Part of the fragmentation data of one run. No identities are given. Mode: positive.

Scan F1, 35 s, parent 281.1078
[123.079,100]
[110.072,16]
[150.079,13]
[152.059,12]
[149.020,11]
[170.066,11]
[188.074,10]
[136.078,10]
[124.080,10]
[223.013,10]
[122.071,9]
[195.110,9]
[202.097,8]
[131.065,8]
[109.054,8]
[132.048,8]
[135.089,8]
[162.096,8]
[225.165,7]
[138.100,7]
[148.084,7]
[166.083,7]

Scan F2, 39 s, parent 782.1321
[144.080,100]
[622.029,20]
[145.084,10]
[161.107,7]

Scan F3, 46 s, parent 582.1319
[257.043,100]
[433.093,74]
[231.064,72]
[147.043,69]
[139.040,67]
[287.056,62]
[255.069,47]
[295.063,43]
[275.057,38]
[431.069,37]
[189.054,31]
[163.042,27]
[409.097,26]
[449.055,26]
[410.101,26]
[285.063,24]
[449.089,24]
[245.083,24]
[313.071,24]
[243.067,22]
[140.046,21]
[267.063,21]

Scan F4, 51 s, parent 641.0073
[602.023,100]
[582.019,17]
[622.031,13]
[393.962,10]
[540.004,10]
[637.973,8]
[517.960,7]
[267.931,7]
[328.058,6]
[414.982,6]
[518.009,6]
[561.943,6]
[248.981,6]
[379.217,6]
[299.172,6]
[365.043,6]
[489.996,6]
[285.087,6]
[353.959,6]
[147.045,5]
[579.976,5]
[597.966,5]

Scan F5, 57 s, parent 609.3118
[609.307,100]
[236.990,5]
[256.052,5]
[505.435,5]
[107.050,5]
[223.064,5]
[187.105,5]
[361.100,5]
[191.031,5]
[300.134,5]
[282.011,5]
[351.837,4]
[314.976,4]
[345.154,4]
[404.024,4]

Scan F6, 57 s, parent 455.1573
[199.076,100]
[107.049,19]
[239.076,17]
[255.069,13]
[200.079,11]
[181.063,7]
[215.067,6]
[198.068,5]
[239.051,5]
[123.045,4]
[332.097,4]
[350.117,4]

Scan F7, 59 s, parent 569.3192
[569.315,100]
[490.013,6]
[222.107,5]
[129.101,4]
[503.193,4]
[428.004,4]
[303.981,3]
[377.183,3]
[204.080,3]
[509.074,3]
[107.056,3]
[324.162,3]
[363.977,3]
[508.021,3]
[213.803,3]
[216.061,3]
[244.172,3]
[312.969,3]
[358.223,3]
[196.983,3]
[350.970,2]
[145.073,2]

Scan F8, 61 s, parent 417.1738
[417.170,100]
[273.125,33]
[274.130,9]
[255.111,7]
[236.014,6]
[274.099,6]
[213.085,6]
[207.061,6]
[256.121,6]
[294.181,6]
[244.869,6]
[157.113,6]
[194.115,5]
[309.138,5]
[393.098,5]
[339.218,5]
[193.008,5]
[175.040,5]
[308.090,5]
[212.114,5]
[147.040,5]
[205.063,5]

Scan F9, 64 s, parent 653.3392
[653.334,100]
[622.023,12]
[147.044,11]
[539.979,9]
[448.178,8]
[359.096,8]
[450.091,7]
[274.094,7]
[602.007,7]
[352.866,6]
[596.278,6]
[358.172,6]
[529.093,6]
[209.010,6]
[561.202,6]
[331.087,6]
[228.065,6]
[228.099,6]
[318.193,6]
[365.741,6]
[317.094,6]
[283.044,5]

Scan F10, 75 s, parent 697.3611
[697.363,100]
[622.026,11]
[121.012,6]
[152.155,6]
[147.051,6]
[249.020,5]
[602.017,5]
[539.967,5]
[554.930,5]
[653.026,5]
[544.127,5]

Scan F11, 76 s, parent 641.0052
[602.021,100]
[582.015,16]
[517.998,9]
[455.990,9]
[637.988,9]
[603.028,8]
[539.997,7]
[562.010,7]
[137.018,6]
[192.148,6]
[294.192,6]
[621.955,6]
[222.114,6]
[373.972,5]
[332.932,5]
[538.007,5]
[601.926,5]
[293.198,5]
[353.942,5]
[374.865,4]
[617.966,4]
[637.937,4]

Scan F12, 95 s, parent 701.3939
[701.392,100]
[644.010,27]
[622.026,6]
[623.060,6]
[120.084,6]
[537.153,5]
[163.049,5]
[662.086,5]
[424.059,4]
[505.932,4]
[496.187,4]
[665.230,4]
[405.876,4]

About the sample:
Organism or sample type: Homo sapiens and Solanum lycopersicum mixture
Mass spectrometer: maXis
Preparation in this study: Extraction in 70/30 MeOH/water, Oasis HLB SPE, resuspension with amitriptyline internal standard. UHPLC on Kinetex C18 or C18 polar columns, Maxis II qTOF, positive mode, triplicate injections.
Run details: serum percent: 0; extract: 70/30 methanol/water, SPE Oasis HLB; material: mixture of human serum (NIST SRM 1950), human fecal extracts and tomato seedling extract
Dataset: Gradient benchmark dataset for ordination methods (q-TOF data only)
